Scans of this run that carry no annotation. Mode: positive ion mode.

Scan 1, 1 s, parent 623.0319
m/e | 289.924 | 331.936 | 351.946 | 353.940 | 393.959 | 413.968 | 415.964 | 455.980 | 457.973 | 475.987 | 477.983 | 540.002 | 541.005 | 558.014 | 623.031
INTENSITY | 4 | 9 | 5 | 4 | 15 | 11 | 11 | 13 | 5 | 17 | 31 | 82 | 8 | 30 | 100

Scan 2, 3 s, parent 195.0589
m/e | 83.011 | 108.996 | 110.028 | 123.002 | 138.028 | 139.032 | 195.059
INTENSITY | 6 | 3 | 25 | 14 | 100 | 6 | 28

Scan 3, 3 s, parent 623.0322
m/e | 289.925 | 331.938 | 351.948 | 353.942 | 393.960 | 413.968 | 415.962 | 455.979 | 475.986 | 477.983 | 540.002 | 541.007 | 558.013 | 623.031
INTENSITY | 5 | 7 | 5 | 4 | 17 | 9 | 12 | 17 | 18 | 31 | 88 | 8 | 27 | 100

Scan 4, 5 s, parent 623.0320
m/e | 287.931 | 331.939 | 351.948 | 393.959 | 413.967 | 415.962 | 455.979 | 457.977 | 475.986 | 477.983 | 540.002 | 541.006 | 558.013 | 623.032
INTENSITY | 5 | 8 | 7 | 14 | 12 | 12 | 15 | 6 | 18 | 31 | 84 | 9 | 31 | 100

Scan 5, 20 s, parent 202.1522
m/e | 71.900 | 98.930 | 102.923 | 116.944 | 123.998 | 134.958 | 152.971
INTENSITY | 6 | 100 | 4 | 38 | 4 | 30 | 14

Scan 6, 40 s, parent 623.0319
m/e | 331.939 | 351.945 | 393.959 | 413.967 | 415.963 | 455.978 | 457.976 | 475.987 | 477.983 | 540.002 | 541.003 | 558.014 | 623.032
INTENSITY | 7 | 6 | 14 | 10 | 12 | 14 | 5 | 17 | 29 | 87 | 8 | 28 | 100

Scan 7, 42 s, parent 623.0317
m/e | 289.924 | 331.940 | 351.947 | 393.960 | 413.968 | 415.962 | 455.981 | 457.976 | 475.987 | 477.983 | 540.002 | 541.004 | 558.014 | 623.032
INTENSITY | 5 | 10 | 5 | 19 | 10 | 11 | 12 | 5 | 15 | 32 | 79 | 8 | 28 | 100

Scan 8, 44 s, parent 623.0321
m/e | 289.923 | 331.938 | 351.947 | 353.942 | 393.959 | 413.968 | 415.964 | 455.980 | 475.987 | 477.983 | 540.003 | 541.005 | 558.014 | 623.032
INTENSITY | 4 | 11 | 6 | 4 | 16 | 13 | 12 | 16 | 19 | 34 | 93 | 11 | 32 | 100

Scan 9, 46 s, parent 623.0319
m/e | 289.924 | 331.938 | 351.946 | 353.945 | 393.960 | 413.968 | 415.962 | 455.980 | 457.977 | 475.989 | 477.982 | 540.002 | 541.008 | 558.014 | 623.032
INTENSITY | 5 | 8 | 8 | 4 | 14 | 10 | 10 | 15 | 5 | 14 | 30 | 84 | 7 | 25 | 100

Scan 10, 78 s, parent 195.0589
m/e | 83.011 | 108.996 | 110.028 | 123.002 | 138.029 | 139.031 | 195.059
INTENSITY | 6 | 4 | 25 | 15 | 100 | 5 | 28

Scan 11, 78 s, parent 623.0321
m/e | 331.938 | 351.947 | 393.959 | 413.966 | 415.962 | 455.978 | 475.987 | 477.983 | 540.002 | 541.006 | 558.013 | 623.031
INTENSITY | 7 | 7 | 13 | 10 | 11 | 13 | 16 | 29 | 83 | 8 | 29 | 100

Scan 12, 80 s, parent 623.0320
m/e | 289.926 | 291.920 | 331.938 | 351.948 | 393.960 | 413.969 | 415.962 | 455.979 | 457.977 | 475.987 | 477.983 | 540.003 | 541.004 | 558.014 | 623.032
INTENSITY | 5 | 4 | 8 | 6 | 15 | 12 | 12 | 12 | 6 | 16 | 31 | 84 | 7 | 31 | 100

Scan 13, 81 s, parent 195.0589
m/e | 83.011 | 108.996 | 110.028 | 123.002 | 138.029 | 139.031 | 195.059
INTENSITY | 6 | 4 | 24 | 14 | 100 | 5 | 27

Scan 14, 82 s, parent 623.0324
m/e | 289.924 | 331.938 | 351.946 | 353.943 | 393.960 | 413.968 | 415.962 | 455.980 | 457.975 | 475.986 | 477.982 | 540.002 | 541.006 | 558.015 | 623.032
INTENSITY | 4 | 7 | 7 | 5 | 14 | 11 | 10 | 13 | 5 | 21 | 30 | 81 | 8 | 24 | 100

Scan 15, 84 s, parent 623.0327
m/e | 289.925 | 331.939 | 351.946 | 393.960 | 413.967 | 415.964 | 455.980 | 457.977 | 475.987 | 477.983 | 540.003 | 541.005 | 558.015 | 623.032
INTENSITY | 6 | 8 | 5 | 15 | 12 | 13 | 16 | 5 | 20 | 32 | 83 | 9 | 32 | 100

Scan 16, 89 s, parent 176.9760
m/e | 80.981 | 98.929 | 107.932 | 108.002 | 111.013 | 116.944 | 132.920 | 133.013 | 134.019 | 134.957 | 139.965 | 146.024 | 148.039 | 149.046 | 150.934 | 152.973 | 153.005 | 157.979
INTENSITY | 25 | 100 | 45 | 45 | 60 | 96 | 25 | 35 | 35 | 39 | 24 | 33 | 31 | 57 | 26 | 23 | 22 | 31

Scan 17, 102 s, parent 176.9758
m/e | 80.989 | 97.947 | 98.929 | 107.931 | 108.003 | 110.989 | 111.012 | 116.943 | 124.994 | 130.025 | 133.013 | 134.958 | 139.964 | 147.030 | 149.044 | 150.050 | 153.007 | 160.040
INTENSITY | 10 | 10 | 100 | 23 | 20 | 12 | 37 | 30 | 18 | 15 | 21 | 21 | 15 | 13 | 30 | 14 | 12 | 10

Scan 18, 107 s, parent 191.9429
m/e | 83.011 | 110.028 | 123.002 | 138.029
INTENSITY | 5 | 22 | 11 | 100

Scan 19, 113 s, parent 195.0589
m/e | 83.011 | 108.996 | 110.028 | 123.002 | 138.029 | 139.032 | 195.059
INTENSITY | 7 | 4 | 25 | 14 | 100 | 5 | 29

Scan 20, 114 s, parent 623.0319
m/e | 289.925 | 291.921 | 331.940 | 351.946 | 393.959 | 413.968 | 415.963 | 455.979 | 457.977 | 475.988 | 477.982 | 478.984 | 540.002 | 541.005 | 558.015 | 623.032
INTENSITY | 6 | 5 | 6 | 6 | 16 | 10 | 12 | 15 | 6 | 17 | 34 | 5 | 89 | 9 | 28 | 100

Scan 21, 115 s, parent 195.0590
m/e | 83.011 | 108.996 | 110.028 | 123.002 | 138.029 | 139.032 | 195.059
INTENSITY | 7 | 4 | 24 | 14 | 100 | 5 | 28

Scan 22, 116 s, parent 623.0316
m/e | 289.923 | 331.937 | 351.946 | 393.959 | 413.967 | 415.963 | 455.979 | 457.978 | 475.986 | 477.983 | 540.002 | 541.006 | 558.015 | 623.032
INTENSITY | 5 | 7 | 5 | 14 | 11 | 9 | 13 | 5 | 18 | 33 | 85 | 9 | 28 | 100

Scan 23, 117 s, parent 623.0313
m/e | 289.925 | 331.939 | 351.944 | 393.959 | 413.967 | 415.963 | 455.979 | 457.976 | 475.987 | 477.982 | 540.003 | 541.009 | 558.014 | 623.032
INTENSITY | 4 | 9 | 7 | 19 | 12 | 11 | 12 | 5 | 17 | 35 | 81 | 9 | 30 | 100

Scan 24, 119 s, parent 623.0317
m/e | 331.939 | 351.947 | 393.958 | 413.968 | 415.962 | 455.979 | 457.977 | 475.987 | 477.982 | 540.003 | 541.003 | 558.015 | 623.032
INTENSITY | 9 | 7 | 16 | 9 | 10 | 15 | 4 | 16 | 28 | 84 | 10 | 27 | 100

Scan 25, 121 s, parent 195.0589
m/e | 83.011 | 108.997 | 110.028 | 123.002 | 138.029 | 139.032 | 195.059
INTENSITY | 6 | 4 | 25 | 14 | 100 | 5 | 29

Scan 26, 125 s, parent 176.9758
m/e | 95.014 | 98.931 | 101.976 | 107.930 | 108.001 | 111.012 | 116.943 | 122.019 | 124.994 | 125.945 | 128.019 | 133.012 | 134.956 | 135.027 | 139.961 | 148.037 | 149.047 | 152.974
INTENSITY | 18 | 100 | 24 | 44 | 22 | 67 | 75 | 18 | 17 | 28 | 20 | 30 | 36 | 21 | 28 | 27 | 33 | 20

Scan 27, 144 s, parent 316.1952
m/e | 81.021 | 98.926 | 102.047 | 103.051 | 104.990 | 105.027 | 114.996 | 116.946 | 123.076 | 128.067 | 134.956 | 149.024 | 150.031 | 172.915 | 195.059 | 257.044 | 292.965 | 316.198
INTENSITY | 7 | 12 | 100 | 8 | 77 | 6 | 15 | 14 | 45 | 10 | 7 | 89 | 14 | 9 | 17 | 18 | 18 | 18

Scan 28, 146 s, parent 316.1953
m/e | 81.020 | 84.032 | 95.998 | 98.929 | 102.047 | 104.988 | 123.075 | 128.067 | 134.960 | 149.023 | 194.974 | 195.060 | 212.961 | 212.981 | 230.990 | 257.042 | 292.970 | 316.191
INTENSITY | 7 | 9 | 9 | 22 | 84 | 31 | 19 | 18 | 7 | 100 | 10 | 34 | 7 | 9 | 7 | 10 | 19 | 7

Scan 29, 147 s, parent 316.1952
m/e | 95.041 | 98.930 | 102.047 | 104.989 | 105.995 | 116.945 | 123.078 | 134.959 | 149.025 | 150.030 | 190.993 | 194.972 | 195.057 | 257.042 | 271.071 | 274.955 | 292.965 | 316.199
INTENSITY | 9 | 19 | 38 | 59 | 8 | 18 | 8 | 18 | 100 | 12 | 8 | 13 | 19 | 12 | 8 | 11 | 10 | 8

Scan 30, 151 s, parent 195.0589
m/e | 83.011 | 108.997 | 110.028 | 123.002 | 138.029 | 139.031 | 195.059
INTENSITY | 7 | 4 | 23 | 14 | 100 | 6 | 28

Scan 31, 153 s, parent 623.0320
m/e | 289.924 | 290.909 | 331.938 | 351.947 | 393.959 | 413.966 | 415.964 | 455.979 | 457.977 | 475.986 | 477.982 | 540.003 | 541.004 | 558.015 | 623.032
INTENSITY | 5 | 4 | 11 | 7 | 16 | 10 | 13 | 13 | 4 | 17 | 34 | 91 | 10 | 29 | 100

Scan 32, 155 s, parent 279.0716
m/e | 92.003 | 95.014 | 98.930 | 108.001 | 109.005 | 110.016 | 116.945 | 122.031 | 124.046 | 125.050 | 155.977 | 156.979 | 186.003 | 204.017 | 205.021 | 213.087 | 214.090 | 279.072
INTENSITY | 19 | 4 | 8 | 66 | 5 | 4 | 6 | 11 | 100 | 6 | 47 | 4 | 21 | 54 | 4 | 19 | 4 | 15

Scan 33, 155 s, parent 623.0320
m/e | 331.938 | 351.944 | 393.959 | 413.967 | 415.962 | 455.980 | 457.975 | 475.986 | 477.984 | 540.002 | 541.006 | 558.014 | 623.032
INTENSITY | 7 | 4 | 16 | 9 | 12 | 14 | 4 | 17 | 31 | 78 | 9 | 27 | 100

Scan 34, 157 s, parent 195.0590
m/e | 83.012 | 108.996 | 110.028 | 123.002 | 138.029 | 139.031 | 195.059
INTENSITY | 6 | 4 | 24 | 14 | 100 | 5 | 26

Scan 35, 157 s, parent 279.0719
m/e | 92.003 | 95.014 | 108.001 | 109.004 | 110.018 | 122.030 | 123.038 | 124.047 | 125.032 | 125.049 | 155.977 | 156.980 | 186.003 | 204.016 | 205.019 | 213.087 | 214.091 | 279.072
INTENSITY | 20 | 6 | 64 | 4 | 4 | 9 | 4 | 100 | 3 | 7 | 46 | 4 | 21 | 53 | 4 | 20 | 3 | 12

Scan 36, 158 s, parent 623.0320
m/e | 289.927 | 331.939 | 351.946 | 393.960 | 413.968 | 415.963 | 455.980 | 457.972 | 475.987 | 477.983 | 540.002 | 541.004 | 558.014 | 559.020 | 623.032
INTENSITY | 4 | 7 | 8 | 17 | 10 | 11 | 13 | 5 | 15 | 32 | 79 | 8 | 28 | 4 | 100

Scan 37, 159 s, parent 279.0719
m/e | 92.003 | 95.014 | 98.929 | 108.001 | 109.005 | 110.017 | 122.031 | 124.047 | 125.032 | 125.049 | 155.977 | 156.978 | 186.004 | 204.016 | 205.019 | 213.087 | 279.072
INTENSITY | 20 | 4 | 5 | 60 | 4 | 4 | 9 | 100 | 4 | 7 | 45 | 4 | 18 | 49 | 5 | 20 | 10

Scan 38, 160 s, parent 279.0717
m/e | 92.002 | 95.015 | 98.930 | 108.001 | 109.004 | 110.017 | 116.945 | 122.030 | 123.039 | 124.047 | 125.048 | 155.977 | 186.003 | 195.059 | 204.017 | 205.019 | 213.087 | 279.071
INTENSITY | 17 | 3 | 12 | 63 | 5 | 4 | 4 | 9 | 4 | 100 | 6 | 40 | 18 | 3 | 52 | 3 | 19 | 12

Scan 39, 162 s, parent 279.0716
m/e | 92.002 | 93.008 | 95.015 | 98.930 | 108.001 | 109.003 | 116.944 | 122.032 | 123.036 | 124.047 | 125.050 | 155.977 | 186.003 | 204.016 | 205.019 | 213.086 | 214.090 | 279.071
INTENSITY | 30 | 3 | 7 | 12 | 68 | 5 | 9 | 7 | 4 | 100 | 8 | 42 | 16 | 54 | 5 | 24 | 3 | 14

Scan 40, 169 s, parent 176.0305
m/e | 80.983 | 91.006 | 96.000 | 98.931 | 108.001 | 111.014 | 116.944 | 118.024 | 131.032 | 132.923 | 133.013 | 134.990 | 144.004 | 146.061 | 148.037 | 149.047 | 153.008 | 174.059
INTENSITY | 24 | 25 | 38 | 77 | 68 | 34 | 71 | 22 | 28 | 36 | 45 | 24 | 57 | 22 | 30 | 57 | 100 | 45

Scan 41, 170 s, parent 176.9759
m/e | 91.006 | 98.930 | 107.934 | 108.001 | 111.012 | 116.944 | 120.040 | 124.992 | 125.946 | 132.921 | 133.020 | 134.958 | 139.966 | 149.049 | 150.936 | 152.972 | 153.008 | 157.977
INTENSITY | 19 | 85 | 44 | 61 | 100 | 46 | 21 | 36 | 50 | 21 | 28 | 29 | 37 | 20 | 20 | 22 | 45 | 24

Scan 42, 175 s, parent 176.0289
m/e | 71.900 | 95.998 | 98.930 | 108.001 | 111.011 | 116.945 | 122.029 | 132.920 | 133.013 | 134.958 | 134.996 | 139.965 | 144.001 | 148.041 | 149.047 | 150.934 | 153.006 | 174.058
INTENSITY | 15 | 22 | 100 | 88 | 34 | 33 | 18 | 19 | 51 | 40 | 24 | 30 | 32 | 36 | 46 | 42 | 34 | 30

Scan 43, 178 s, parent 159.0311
m/e | 79.001 | 98.929 | 99.933 | 116.945 | 130.025 | 132.921 | 134.020 | 134.959 | 149.043
INTENSITY | 5 | 100 | 5 | 39 | 5 | 5 | 6 | 23 | 6

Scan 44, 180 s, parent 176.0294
m/e | 95.999 | 98.930 | 105.026 | 108.001 | 111.013 | 116.942 | 124.993 | 130.024 | 133.012 | 134.021 | 134.955 | 134.992 | 144.001 | 147.032 | 148.039 | 149.043 | 153.011 | 174.061
INTENSITY | 43 | 70 | 22 | 57 | 23 | 58 | 31 | 24 | 47 | 21 | 19 | 24 | 54 | 27 | 100 | 21 | 56 | 38

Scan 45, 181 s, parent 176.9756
m/e | 98.930 | 107.931 | 108.002 | 111.013 | 124.992 | 125.946 | 132.040 | 133.013 | 134.018 | 134.959 | 135.027 | 139.965 | 143.960 | 144.991 | 148.041 | 149.048 | 152.971 | 160.041
INTENSITY | 58 | 57 | 56 | 100 | 24 | 38 | 23 | 35 | 42 | 37 | 36 | 66 | 31 | 33 | 24 | 70 | 28 | 24

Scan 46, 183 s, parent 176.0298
m/e | 95.999 | 98.929 | 108.001 | 110.026 | 111.012 | 116.944 | 125.947 | 133.014 | 134.024 | 134.959 | 134.994 | 143.999 | 146.022 | 147.031 | 148.039 | 149.048 | 153.007 | 174.063
INTENSITY | 33 | 82 | 100 | 33 | 41 | 31 | 25 | 34 | 29 | 44 | 24 | 39 | 23 | 30 | 73 | 24 | 81 | 24

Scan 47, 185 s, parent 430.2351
m/e | 81.019 | 84.032 | 98.998 | 102.046 | 114.996 | 123.077 | 159.031 | 176.063 | 195.060 | 216.097 | 217.099 | 242.114 | 430.238
INTENSITY | 4 | 4 | 10 | 7 | 16 | 19 | 32 | 5 | 15 | 100 | 11 | 6 | 11

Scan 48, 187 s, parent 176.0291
m/e | 95.997 | 98.929 | 108.001 | 110.028 | 111.013 | 116.945 | 116.993 | 132.920 | 133.015 | 139.966 | 144.001 | 146.025 | 148.040 | 149.046 | 153.005 | 159.059 | 161.058 | 174.062
INTENSITY | 21 | 100 | 63 | 20 | 36 | 53 | 26 | 19 | 42 | 25 | 67 | 36 | 87 | 54 | 32 | 20 | 31 | 27

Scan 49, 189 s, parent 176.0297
m/e | 91.005 | 96.000 | 97.945 | 98.930 | 108.003 | 111.013 | 116.945 | 124.994 | 131.007 | 132.006 | 133.012 | 134.961 | 144.001 | 147.030 | 148.040 | 149.044 | 153.009 | 174.057
INTENSITY | 31 | 37 | 29 | 100 | 48 | 54 | 58 | 28 | 28 | 28 | 53 | 37 | 67 | 27 | 83 | 51 | 31 | 42

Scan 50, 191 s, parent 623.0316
m/e | 331.938 | 351.946 | 393.960 | 413.966 | 415.964 | 455.981 | 457.975 | 475.987 | 477.984 | 540.002 | 541.009 | 558.013 | 623.032
INTENSITY | 9 | 8 | 18 | 11 | 11 | 14 | 4 | 19 | 33 | 88 | 9 | 31 | 100

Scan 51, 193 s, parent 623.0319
m/e | 289.926 | 331.938 | 351.946 | 393.961 | 413.968 | 415.963 | 455.980 | 457.975 | 475.987 | 477.982 | 540.002 | 541.004 | 558.014 | 623.032
INTENSITY | 5 | 8 | 7 | 15 | 9 | 12 | 15 | 4 | 16 | 30 | 78 | 8 | 26 | 100

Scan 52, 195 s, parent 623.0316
m/e | 331.939 | 351.946 | 393.960 | 413.966 | 415.963 | 455.980 | 457.977 | 475.988 | 477.984 | 540.003 | 541.006 | 558.013 | 623.032
INTENSITY | 11 | 7 | 19 | 14 | 12 | 18 | 6 | 17 | 35 | 92 | 12 | 33 | 100

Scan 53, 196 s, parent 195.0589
m/e | 83.011 | 108.996 | 110.028 | 123.002 | 138.029 | 139.031 | 195.059
INTENSITY | 7 | 4 | 23 | 14 | 100 | 6 | 28

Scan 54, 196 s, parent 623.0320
m/e | 331.939 | 351.945 | 393.961 | 413.966 | 415.964 | 455.980 | 457.977 | 475.986 | 477.982 | 540.002 | 541.006 | 558.015 | 559.018 | 623.032
INTENSITY | 8 | 6 | 14 | 11 | 12 | 14 | 5 | 19 | 30 | 87 | 8 | 31 | 4 | 100

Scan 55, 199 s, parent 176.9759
m/e | 98.929 | 107.935 | 108.001 | 110.030 | 110.984 | 111.012 | 115.985 | 116.944 | 118.024 | 124.993 | 125.945 | 133.013 | 139.966 | 144.005 | 148.044 | 149.046 | 153.009 | 160.040
INTENSITY | 81 | 49 | 30 | 19 | 18 | 100 | 26 | 47 | 24 | 28 | 20 | 39 | 29 | 18 | 29 | 63 | 26 | 21

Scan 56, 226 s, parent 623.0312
m/e | 289.925 | 331.938 | 351.947 | 353.942 | 393.959 | 413.969 | 415.965 | 455.982 | 457.977 | 475.987 | 477.984 | 540.003 | 541.008 | 558.014 | 623.032
INTENSITY | 5 | 7 | 6 | 4 | 14 | 13 | 9 | 15 | 4 | 19 | 30 | 81 | 7 | 28 | 100

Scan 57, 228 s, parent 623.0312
m/e | 289.925 | 291.920 | 331.938 | 351.945 | 353.940 | 393.959 | 413.967 | 415.962 | 455.980 | 457.977 | 475.989 | 477.982 | 540.002 | 541.006 | 558.014 | 623.031
INTENSITY | 6 | 4 | 8 | 6 | 4 | 16 | 13 | 9 | 14 | 5 | 16 | 34 | 85 | 8 | 32 | 100

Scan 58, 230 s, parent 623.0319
m/e | 287.929 | 289.926 | 331.939 | 351.946 | 353.941 | 393.961 | 413.969 | 415.963 | 455.981 | 457.976 | 475.987 | 477.983 | 540.002 | 541.005 | 558.013 | 623.031
INTENSITY | 4 | 5 | 9 | 6 | 4 | 14 | 11 | 12 | 15 | 6 | 17 | 28 | 88 | 8 | 32 | 100

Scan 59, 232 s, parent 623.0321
m/e | 291.921 | 331.939 | 351.949 | 353.942 | 393.958 | 413.967 | 415.964 | 455.978 | 457.974 | 475.989 | 477.982 | 540.003 | 541.007 | 558.013 | 623.032
INTENSITY | 5 | 10 | 6 | 5 | 19 | 12 | 12 | 14 | 5 | 15 | 35 | 90 | 9 | 27 | 100

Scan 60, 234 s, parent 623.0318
m/e | 289.924 | 331.939 | 351.949 | 393.960 | 413.968 | 415.960 | 455.978 | 457.979 | 475.986 | 477.982 | 540.002 | 541.004 | 558.015 | 623.032
INTENSITY | 7 | 8 | 7 | 14 | 11 | 11 | 13 | 5 | 17 | 30 | 84 | 10 | 28 | 100

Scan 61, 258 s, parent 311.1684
m/e | 98.930 | 108.985 | 111.001 | 121.060 | 125.020 | 135.005 | 153.020 | 181.091 | 191.077 | 195.064 | 209.090 | 210.096 | 237.088
INTENSITY | 4 | 3 | 14 | 3 | 6 | 5 | 20 | 4 | 12 | 6 | 100 | 14 | 18

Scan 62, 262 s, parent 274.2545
m/e | 88.028 | 89.033 | 98.930 | 102.046 | 106.043 | 116.943 | 138.029 | 195.058 | 196.061 | 246.119 | 256.245 | 274.255
INTENSITY | 6 | 5 | 15 | 7 | 11 | 4 | 11 | 14 | 5 | 3 | 21 | 100

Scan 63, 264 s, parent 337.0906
m/e | 98.929 | 116.944 | 138.028 | 192.007 | 195.057 | 335.138 | 337.088
INTENSITY | 41 | 30 | 24 | 25 | 100 | 28 | 84

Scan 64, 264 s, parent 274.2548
m/e | 88.029 | 96.036 | 138.029 | 195.060 | 196.060 | 230.224 | 256.242 | 274.254
INTENSITY | 15 | 5 | 16 | 29 | 10 | 7 | 15 | 100

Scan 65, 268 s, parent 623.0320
m/e | 195.060 | 331.938 | 351.947 | 393.959 | 413.966 | 415.963 | 455.980 | 475.990 | 477.983 | 540.002 | 541.003 | 558.014 | 623.031
INTENSITY | 5 | 6 | 4 | 17 | 10 | 11 | 15 | 15 | 33 | 86 | 8 | 26 | 100

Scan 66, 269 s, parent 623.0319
m/e | 289.926 | 331.938 | 351.947 | 393.961 | 395.956 | 413.966 | 415.964 | 455.984 | 475.985 | 477.983 | 540.002 | 541.003 | 558.014 | 623.033
INTENSITY | 6 | 7 | 8 | 13 | 4 | 11 | 10 | 12 | 18 | 34 | 83 | 6 | 31 | 100

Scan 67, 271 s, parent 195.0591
m/e | 83.011 | 108.997 | 110.028 | 123.002 | 138.029 | 139.031 | 195.059
INTENSITY | 7 | 4 | 24 | 15 | 100 | 5 | 29

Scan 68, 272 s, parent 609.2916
m/e | 119.045 | 120.048 | 129.015 | 135.042 | 195.059 | 196.061 | 415.201 | 437.187
INTENSITY | 53 | 6 | 4 | 27 | 100 | 12 | 4 | 7

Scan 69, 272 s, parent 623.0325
m/e | 195.058 | 289.924 | 331.938 | 351.946 | 353.942 | 393.960 | 413.966 | 415.961 | 437.187 | 455.980 | 457.976 | 475.987 | 477.982 | 540.003 | 541.004 | 558.015 | 559.012 | 623.033
INTENSITY | 6 | 5 | 10 | 7 | 6 | 19 | 13 | 12 | 11 | 13 | 6 | 19 | 37 | 92 | 10 | 36 | 5 | 100

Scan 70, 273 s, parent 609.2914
m/e | 107.040 | 119.044 | 120.048 | 129.015 | 135.042 | 136.046 | 195.059 | 196.062 | 415.204 | 437.186 | 438.185
INTENSITY | 4 | 46 | 4 | 3 | 26 | 4 | 100 | 9 | 4 | 10 | 4

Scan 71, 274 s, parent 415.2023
m/e | 104.015 | 107.043 | 119.045 | 120.047 | 123.038 | 129.014 | 133.026 | 135.042 | 195.057 | 204.044 | 221.064 | 255.076
INTENSITY | 4 | 15 | 100 | 9 | 4 | 4 | 5 | 20 | 12 | 4 | 4 | 4

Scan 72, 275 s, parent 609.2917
m/e | 119.044 | 129.014 | 133.023 | 135.042 | 195.058 | 196.060 | 281.116 | 437.188
INTENSITY | 55 | 6 | 3 | 30 | 100 | 10 | 6 | 12

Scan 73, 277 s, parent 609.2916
m/e | 119.045 | 120.048 | 129.015 | 135.043 | 136.046 | 138.028 | 147.030 | 195.059 | 196.062 | 415.206 | 437.185 | 438.197
INTENSITY | 53 | 4 | 3 | 24 | 4 | 6 | 4 | 100 | 10 | 6 | 10 | 4

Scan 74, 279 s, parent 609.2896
m/e | 107.041 | 119.044 | 120.047 | 129.016 | 133.024 | 135.042 | 195.059 | 196.062 | 337.089 | 415.202 | 437.178 | 438.191
INTENSITY | 6 | 59 | 7 | 3 | 6 | 22 | 100 | 9 | 4 | 7 | 9 | 5

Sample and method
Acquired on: impact HD
Study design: Bacterial strains (Paenibacillus peoriae, Pseudomonas fluorescens and an unknown Paenibacillus) were grown on ground coffee and sampled over a time course of 0 to 7 days. Coffee without inoculum serves as a matrix control.
Run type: blank
Dataset: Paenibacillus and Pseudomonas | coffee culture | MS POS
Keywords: Coffee, Microbial culture
Accession: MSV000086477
